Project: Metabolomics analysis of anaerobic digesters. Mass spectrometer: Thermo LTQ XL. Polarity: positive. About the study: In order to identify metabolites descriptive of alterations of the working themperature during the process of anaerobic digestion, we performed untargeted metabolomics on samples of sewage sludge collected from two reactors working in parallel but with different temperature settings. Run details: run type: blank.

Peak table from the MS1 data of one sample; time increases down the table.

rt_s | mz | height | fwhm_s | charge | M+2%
346 | 80.993 | 1.2e4 | 18 | - | -
346 | 168.932 | 1.2e4 | 12 | - | -
347 | 104.992 | 7.7e4 | 6 | - | -
347 | 166.974 | 1.4e4 | 57 | - | -
348 | 286.108 | 1.5e4 | 5 | - | -
348 | 194.854 | 1.0e4 | 27 | - | -
348 | 80.947 | 7.1e3 | 26 | - | -
348 | 309.098 | 7.0e3 | 22 | - | -
348 | 206.024 | 6.2e3 | 6 | - | -
349 | 286.121 | 1.3e4 | 11 | - | -
349 | 81.520 | 8.0e3 | 17 | - | -
349 | 146.094 | 5.6e3 | 27 | - | -
350 | 140.001 | 2.5e4 | 40 | - | -
350 | 415.324 | 8.8e3 | 15 | - | -
350 | 189.052 | 4.9e3 | 5 | - | -
351 | 101.071 | 2.5e5 | 8 | - | -
351 | 326.067 | 2.6e4 | 11 | - | -
351 | 391.224 | 8.7e3 | 24 | - | -
351 | 408.368 | 6.2e3 | 9 | - | -
351 | 570.456 | 5.1e3 | 12 | - | -
352 | 60.044 | 3.2e5 | 11 | - | -
352 | 123.091 | 5.7e4 | 26 | - | -
352 | 144.982 | 9.2e3 | 11 | - | -
352 | 88.075 | 1.7e5 | 5 | - | -
352 | 114.892 | 2.4e4 | 26 | - | -
352 | 139.914 | 1.9e4 | 18 | - | -
352 | 81.044 | 1.1e4 | 14 | - | -
353 | 112.895 | 9.3e4 | 8 | - | -
353 | 111.066 | 3.4e4 | 17 | - | -
353 | 382.028 | 1.9e4 | 30 | - | -
353 | 473.931 | 6.7e3 | 13 | - | -
354 | 308.095 | 6.1e4 | 49 | 1 | -
354 | 398.002 | 3.6e4 | 25 | - | -
354 | 83.060 | 2.1e4 | 18 | - | -
354 | 457.958 | 5.6e3 | 10 | - | -
354 | 213.847 | 5.1e3 | 12 | - | -
355 | 96.921 | 3.3e4 | 35 | - | -
355 | 471.934 | 8.3e3 | 10 | - | -
355 | 567.328 | 8.2e3 | 23 | - | -
355 | 452.394 | 7.4e3 | 23 | - | -
